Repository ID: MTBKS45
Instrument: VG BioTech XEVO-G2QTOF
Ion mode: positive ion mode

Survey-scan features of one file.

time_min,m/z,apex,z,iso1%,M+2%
12.59,101.073,5.8e2,-,-,-
12.59,375.218,5.7e2,-,-,-
12.59,280.248,3.5e2,-,-,-
12.59,217.108,3.6e2,-,-,-
12.60,368.302,5.4e2,-,-,-
12.60,174.127,5.3e2,-,-,-
12.60,465.331,4.4e2,-,-,-
12.60,171.148,4.2e2,-,-,-
12.60,271.151,2.6e2,-,-,-
12.60,196.062,3.4e2,-,-,-
12.60,428.377,2.6e2,-,-,-
12.60,236.031,3.8e2,-,-,-
12.60,391.288,2.7e2,-,-,-
12.60,485.304,4.2e2,-,-,-
12.61,105.956,3.6e2,-,-,-
12.61,196.066,3.1e2,-,-,-
12.61,236.025,2.7e2,-,-,-
12.61,465.337,2.8e2,-,-,-
12.61,287.167,4.1e2,-,-,-
12.61,231.099,3.0e2,-,-,-
12.62,174.128,3.9e2,-,-,-
12.62,173.078,2.6e2,-,-,-
12.62,217.103,3.7e2,-,-,-
12.62,249.210,3.0e2,-,-,-
12.62,139.916,3.3e2,-,-,-
12.63,217.106,5.6e2,-,-,-
12.63,182.187,3.8e2,-,-,-
12.64,234.019,3.5e2,-,-,-
12.64,359.244,3.5e2,-,-,-
12.64,245.115,6.2e2,-,-,-
12.65,547.359,3.5e2,-,-,-
12.65,368.304,2.7e2,-,-,-
12.65,174.129,3.6e2,-,-,-
12.65,231.104,3.5e2,-,-,-
12.65,375.218,5.0e2,-,-,-
12.65,190.910,2.6e2,-,-,-
12.66,279.100,4.0e2,-,-,-
12.66,233.087,2.7e2,-,-,-
12.66,229.139,4.3e2,-,-,-
12.66,233.077,4.1e2,-,-,-
12.66,171.151,3.0e2,-,-,-
12.66,158.097,2.9e2,-,-,-
12.67,375.211,5.1e2,-,-,-
12.67,331.208,2.7e2,-,-,-
12.67,274.876,4.4e2,-,-,-
12.67,215.129,4.7e2,-,-,-
12.67,170.096,3.0e2,-,-,-
12.68,375.216,5.1e2,-,-,-
12.68,422.303,2.7e2,-,-,-
12.68,245.113,5.4e2,-,-,-
12.68,139.919,3.8e2,-,-,-
12.68,258.900,2.9e2,-,-,-
12.69,375.208,3.9e2,-,-,-
12.69,327.195,2.9e2,-,-,-
12.69,290.847,4.1e2,-,-,-
12.69,215.125,3.9e2,-,-,-
12.70,368.300,5.6e2,-,-,-
12.70,233.075,2.9e2,-,-,-
12.70,375.213,5.6e2,-,-,-
12.70,170.099,2.8e2,-,-,-
12.71,208.885,2.9e2,-,-,-
12.71,258.899,4.2e2,-,-,-
12.71,289.143,3.4e2,-,-,-
12.71,290.845,4.9e2,-,-,-
12.71,190.913,4.9e2,-,-,-
12.71,280.245,2.9e2,-,-,-
12.72,245.119,4.8e2,-,-,-
12.72,182.193,3.2e2,-,-,-
12.72,174.127,4.2e2,1,20,-
12.72,249.207,5.5e2,-,-,-
12.72,280.251,3.9e2,-,-,-
12.72,547.361,3.0e2,-,-,-
12.73,422.305,3.5e2,-,-,-
12.73,271.187,5.4e2,-,-,-
12.73,290.852,4.6e2,-,-,-
12.73,231.098,4.3e2,-,-,-
12.73,171.149,4.0e2,-,-,-
12.73,139.915,3.9e2,-,-,-
12.73,290.845,5.1e2,-,-,-
12.74,146.978,3.9e2,-,-,-
12.74,271.190,6.1e2,-,-,-
12.74,249.204,4.1e2,-,-,-
12.74,215.126,3.3e2,-,-,-
12.74,170.098,4.7e2,-,-,-
12.74,249.207,4.7e2,-,-,-
12.74,371.257,2.8e2,-,-,-
12.74,166.951,2.7e2,-,-,-
12.74,251.184,4.1e2,-,-,-
12.74,375.210,3.2e2,-,-,-
12.74,229.138,2.8e2,-,-,-
12.75,280.245,3.6e2,-,-,-
12.75,258.901,3.3e2,-,-,-
12.75,231.102,3.5e2,-,-,-
12.75,391.281,2.7e2,-,-,-
12.76,233.078,3.9e2,-,-,-
12.76,238.202,2.8e2,-,-,-
12.76,290.847,5.1e2,-,-,-
12.76,280.248,4.4e2,-,-,-
12.76,750.528,2.9e2,-,-,-
12.76,223.878,2.6e2,-,-,-
12.76,271.187,5.9e2,-,-,-
12.76,422.305,4.0e2,-,-,-
12.76,231.098,3.8e2,-,-,-
12.76,289.144,2.7e2,-,-,-
12.77,190.914,3.3e2,-,-,-
12.77,229.143,3.5e2,-,-,-
12.77,174.129,3.2e2,-,-,-
12.77,103.955,4.8e2,-,-,-
12.77,233.079,3.8e2,-,-,-
12.77,286.911,3.7e2,-,-,-
12.78,182.022,4.9e2,-,-,-
12.78,232.014,4.6e2,-,-,-
12.78,251.191,3.3e2,-,-,-
12.78,158.095,2.9e2,-,-,-
12.78,236.028,2.6e2,-,-,-
12.78,125.972,5.8e2,-,-,-
12.78,103.959,5.3e2,-,-,-
12.78,147.953,4.5e2,-,-,-
12.78,101.964,3.4e2,-,-,-
12.78,127.969,3.3e2,-,-,-
12.78,195.123,6.1e2,-,-,-
12.78,239.149,4.2e2,-,-,-
12.78,490.817,3.8e2,-,-,-
12.78,453.785,4.2e2,-,-,-
12.78,167.521,4.1e2,-,-,-
12.78,381.072,2.8e2,-,-,-
12.78,313.902,4.2e2,-,-,-
12.78,274.904,3.8e2,-,-,-
12.78,341.901,3.8e2,-,-,-
12.78,167.016,3.2e2,-,-,-
12.79,354.929,4.2e2,-,-,-
12.79,116.070,3.4e2,-,-,-
12.79,447.823,3.1e2,-,-,-
12.79,138.980,3.0e2,-,-,-
12.79,172.986,5.9e2,-,-,-
12.79,151.036,5.4e2,-,-,-
12.79,332.917,4.8e2,-,-,-
12.79,202.997,4.7e2,-,-,-
12.79,190.977,3.8e2,-,-,-
12.79,159.007,3.5e2,-,-,-
12.79,462.820,3.3e2,-,-,-
12.79,231.040,2.6e2,-,-,-
12.79,115.964,6.0e2,-,-,-
12.79,147.077,5.7e2,-,-,-
12.79,113.519,5.5e2,-,-,-
12.79,273.896,4.8e2,-,-,-
12.79,263.899,4.3e2,-,-,-
12.79,260.949,3.7e2,-,-,-
12.79,290.887,3.4e2,-,-,-
12.79,288.947,3.3e2,-,-,-
12.79,158.988,4.2e2,-,-,-
12.79,138.972,3.6e2,-,-,-
12.79,174.959,3.4e2,-,-,-
12.79,343.917,3.2e2,-,-,-
12.79,278.898,3.2e2,-,-,-
12.79,147.955,3.2e2,-,-,-
12.79,132.531,5.5e2,-,-,-
12.79,125.985,3.7e2,-,-,-
12.79,200.973,3.6e2,-,-,-
12.79,258.863,3.3e2,-,-,-
12.79,167.013,3.2e2,-,-,-
12.79,100.013,3.2e2,-,-,-
12.79,221.993,3.0e2,-,-,-
12.79,256.921,2.9e2,-,-,-
12.80,125.988,4.0e2,-,-,-
12.80,153.994,3.8e2,-,-,-
12.80,313.907,3.5e2,-,-,-
12.80,102.034,3.7e2,-,-,-
12.80,308.890,3.3e2,-,-,-
12.80,180.968,3.0e2,-,-,-
12.80,341.923,4.2e2,-,-,-
12.80,125.964,4.0e2,-,-,-
12.80,149.968,3.2e2,-,-,-
12.80,108.962,3.1e2,-,-,-
12.80,151.039,2.8e2,-,-,-
12.80,145.929,3.5e2,-,-,-
12.80,168.002,3.2e2,-,-,-
12.80,301.888,3.0e2,-,-,-
12.80,149.954,3.5e2,-,-,-
12.80,291.883,3.4e2,-,-,-
12.80,203.972,3.1e2,-,-,-
12.80,196.998,3.0e2,-,-,-
12.80,179.995,2.8e2,-,-,-
12.80,148.469,2.8e2,-,-,-
12.81,227.984,3.1e2,-,-,-
12.81,259.888,2.9e2,-,-,-
12.81,148.972,6.2e2,-,-,-
12.81,260.891,4.3e2,-,-,-
12.81,341.926,3.1e2,-,-,-
12.81,306.891,6.1e2,-,-,-
12.81,301.897,4.4e2,-,-,-
12.81,299.916,3.0e2,-,-,-
12.81,168.485,2.9e2,-,-,-
12.81,172.980,3.8e2,-,-,-
12.81,170.470,5.8e2,-,-,-
12.81,125.968,4.1e2,-,-,-
12.81,108.023,2.8e2,-,-,-
12.81,138.998,3.7e2,-,-,-
12.81,176.971,3.0e2,-,-,-
12.81,285.894,2.8e2,-,-,-
12.82,138.994,6.2e2,-,-,-
12.82,271.892,5.8e2,-,-,-
12.82,260.886,3.2e2,-,-,-
12.82,127.459,3.8e2,-,-,-
12.82,156.993,3.4e2,-,-,-
12.82,142.959,5.2e2,-,-,-
12.82,275.893,3.8e2,-,-,-
12.82,145.932,6.2e2,-,-,-
12.82,301.884,3.3e2,-,-,-
12.82,115.967,2.7e2,-,-,-
12.82,247.944,3.4e2,-,-,-
12.82,259.893,3.0e2,-,-,-
12.83,145.985,3.8e2,-,-,-
12.83,176.975,3.6e2,-,-,-
12.83,494.810,3.5e2,-,-,-
12.83,259.887,3.2e2,-,-,-
12.83,156.987,2.9e2,-,-,-
12.84,114.970,4.1e2,-,-,-
12.84,185.988,3.4e2,-,-,-
12.84,184.962,5.3e2,-,-,-
12.84,148.471,4.8e2,-,-,-
12.84,301.902,3.5e2,-,-,-
12.84,155.989,3.2e2,-,-,-
12.84,301.895,4.0e2,-,-,-
12.84,127.458,3.5e2,-,-,-
12.85,128.972,3.4e2,-,-,-
12.85,178.991,4.1e2,-,-,-
12.85,186.985,5.5e2,-,-,-
12.85,187.958,5.9e2,-,-,-
12.85,201.002,5.0e2,-,-,-
12.85,117.934,3.7e2,-,-,-
12.85,111.969,3.6e2,-,-,-
12.85,149.959,5.6e2,-,-,-
12.85,140.997,2.7e2,-,-,-
12.85,127.969,2.7e2,-,-,-
12.86,112.956,4.8e2,-,-,-
12.86,130.008,4.3e2,-,-,-
12.86,112.522,2.7e2,-,-,-
12.86,183.960,3.2e2,-,-,-
12.86,170.470,5.0e2,-,-,-
12.86,167.999,3.1e2,-,-,-
12.86,160.960,2.8e2,-,-,-
12.86,145.930,6.4e2,-,-,-
12.86,304.895,3.3e2,-,-,-
12.86,128.973,3.1e2,-,-,-
12.86,302.896,3.1e2,-,-,-
12.87,111.984,4.9e2,-,-,-
12.87,184.959,3.5e2,-,-,-
12.87,155.993,3.0e2,-,-,-
12.88,143.961,3.5e2,-,-,-
12.88,139.991,3.2e2,-,-,-
12.88,131.930,6.4e2,-,-,-
12.88,174.954,5.5e2,-,-,-
12.88,138.995,3.8e2,-,-,-
12.88,156.991,3.5e2,-,-,-
12.88,109.522,3.1e2,-,-,-
12.88,144.983,4.7e2,-,-,-
12.88,294.863,3.5e2,-,-,-
12.88,183.964,2.8e2,-,-,-
12.88,299.913,3.8e2,-,-,-
12.88,178.990,3.6e2,-,-,-
12.88,155.989,3.3e2,-,-,-
12.88,270.891,3.2e2,-,-,-
12.89,138.991,4.4e2,-,-,-
12.89,171.151,2.9e2,-,-,-
12.89,175.956,2.7e2,-,-,-
12.89,512.818,5.4e2,-,-,-
12.89,512.824,5.3e2,-,-,-
12.89,180.994,5.0e2,-,-,-
12.89,176.960,5.7e2,-,-,-
12.89,197.977,4.1e2,-,-,-
12.89,529.809,3.7e2,-,-,-
12.89,148.473,3.7e2,-,-,-
12.89,316.905,3.0e2,-,-,-
12.90,143.958,4.1e2,-,-,-
12.90,320.867,2.8e2,-,-,-
12.90,303.880,4.5e2,-,-,-
12.90,114.970,4.0e2,-,-,-
12.90,175.949,3.1e2,-,-,-
12.90,168.481,2.8e2,-,-,-
12.90,178.994,2.7e2,-,-,-
12.90,155.996,2.7e2,-,-,-
12.90,152.995,4.9e2,-,-,-
12.90,300.901,4.7e2,-,-,-
12.90,320.876,3.7e2,-,-,-
12.90,299.917,4.1e2,-,-,-
12.91,200.992,4.5e2,-,-,-
12.91,201.002,5.5e2,-,-,-
12.91,139.989,4.6e2,-,-,-
12.91,304.893,4.8e2,-,-,-
12.92,176.972,6.1e2,-,-,-
12.92,145.931,3.7e2,-,-,-
12.92,158.003,3.9e2,-,-,-
12.92,187.960,3.7e2,-,-,-
12.92,276.894,3.4e2,-,-,-
12.92,170.467,5.2e2,-,-,-
12.92,146.974,4.4e2,-,-,-
12.92,241.888,3.9e2,-,-,-
12.92,167.997,3.2e2,-,-,-
12.92,145.927,3.0e2,-,-,-
12.92,140.995,2.9e2,-,-,-
12.92,299.912,4.9e2,-,-,-
12.93,111.969,4.5e2,-,-,-
12.93,130.008,3.4e2,-,-,-
12.93,223.989,5.6e2,-,-,-
12.93,158.004,4.8e2,-,-,-
12.93,246.862,4.7e2,-,-,-
12.93,146.970,4.0e2,-,-,-
12.93,112.517,2.8e2,-,-,-
12.93,223.986,5.9e2,-,-,-
12.93,170.471,4.9e2,-,-,-
12.93,114.967,3.9e2,-,-,-
12.93,149.956,5.0e2,-,-,-
12.94,128.971,3.2e2,-,-,-
12.94,137.966,2.7e2,-,-,-
12.94,111.984,5.4e2,-,-,-
12.94,176.971,4.0e2,-,-,-
12.94,304.896,5.3e2,1,22,-
12.95,246.866,4.7e2,-,-,-
12.95,206.434,3.7e2,-,-,-
12.95,256.890,3.5e2,-,-,-
12.95,112.520,3.4e2,-,-,-
12.95,145.954,2.9e2,-,-,-
12.95,246.861,4.4e2,-,-,-
12.95,111.987,2.9e2,-,-,-
12.95,276.894,3.6e2,-,-,-
12.95,152.996,3.3e2,-,-,-
12.95,276.901,3.2e2,-,-,-
12.96,275.890,4.4e2,-,-,-
12.96,408.779,2.8e2,-,-,-
12.96,180.989,5.0e2,-,-,-
12.96,143.960,4.9e2,-,-,-
12.96,167.994,3.7e2,-,-,-
12.96,299.914,3.9e2,-,-,-
12.96,184.960,3.3e2,-,-,-
12.97,117.935,3.3e2,-,-,-
12.97,127.457,3.5e2,-,-,-
12.97,158.000,4.5e2,-,-,-
12.97,108.961,2.7e2,-,-,-
12.97,149.959,4.4e2,-,-,-
12.98,303.887,5.0e2,-,-,-
12.98,180.992,4.1e2,-,-,-
12.98,304.891,4.5e2,-,-,-
12.98,187.957,3.3e2,-,-,-
12.98,146.979,2.8e2,-,-,-
12.98,246.861,4.3e2,-,-,-
12.98,206.436,2.9e2,-,-,-
12.98,363.786,2.7e2,-,-,-
12.99,241.888,2.7e2,-,-,-
12.99,155.992,3.2e2,-,-,-
12.99,156.992,3.6e2,-,-,-
13.00,160.965,3.1e2,-,-,-
13.00,143.957,4.0e2,-,-,-
13.00,114.969,3.4e2,-,-,-
13.00,187.955,3.0e2,-,-,-
13.00,195.989,3.6e2,-,-,-
13.01,111.520,4.0e2,-,-,-
13.01,186.978,3.2e2,-,-,-
13.01,148.472,3.0e2,-,-,-
13.01,170.472,2.7e2,-,-,-
13.01,158.001,3.7e2,-,-,-
13.01,154.970,3.4e2,-,-,-
13.01,180.988,2.9e2,-,-,-
13.02,114.968,3.8e2,-,-,-
13.02,276.900,3.3e2,-,-,-
13.03,304.888,3.4e2,-,-,-
13.03,111.969,2.9e2,-,-,-
13.03,111.523,3.3e2,-,-,-
13.04,275.890,2.9e2,-,-,-
13.04,180.989,2.7e2,-,-,-
13.04,304.891,2.7e2,-,-,-
13.04,117.934,3.1e2,-,-,-
13.05,137.965,3.0e2,-,-,-
13.05,287.888,5.8e2,-,-,-
13.05,236.940,3.6e2,-,-,-
13.05,186.982,3.2e2,-,-,-
13.05,303.884,3.2e2,-,-,-
13.06,114.967,2.8e2,-,-,-
13.06,201.006,2.9e2,-,-,-
13.06,158.004,4.4e2,-,-,-
13.06,200.993,3.5e2,-,-,-
13.06,183.993,2.8e2,-,-,-
13.07,184.986,4.9e2,-,-,-
13.07,145.927,2.9e2,-,-,-
13.08,176.972,3.3e2,-,-,-
13.09,183.989,3.3e2,-,-,-
13.09,184.983,4.5e2,-,-,-
13.09,158.002,4.6e2,-,-,-
13.09,236.943,2.7e2,-,-,-
13.10,114.969,3.1e2,-,-,-
13.10,182.962,6.4e2,-,-,-
13.10,200.996,3.5e2,1,21,-
13.10,126.974,4.1e2,-,-,-
13.10,193.931,3.2e2,-,-,-
13.10,137.985,3.7e2,-,-,-
13.11,183.987,3.2e2,-,-,-
13.11,176.971,3.2e2,-,-,-
13.12,154.967,4.2e2,-,-,-
13.13,199.987,4.7e2,-,-,-
13.13,184.960,3.0e2,-,-,-
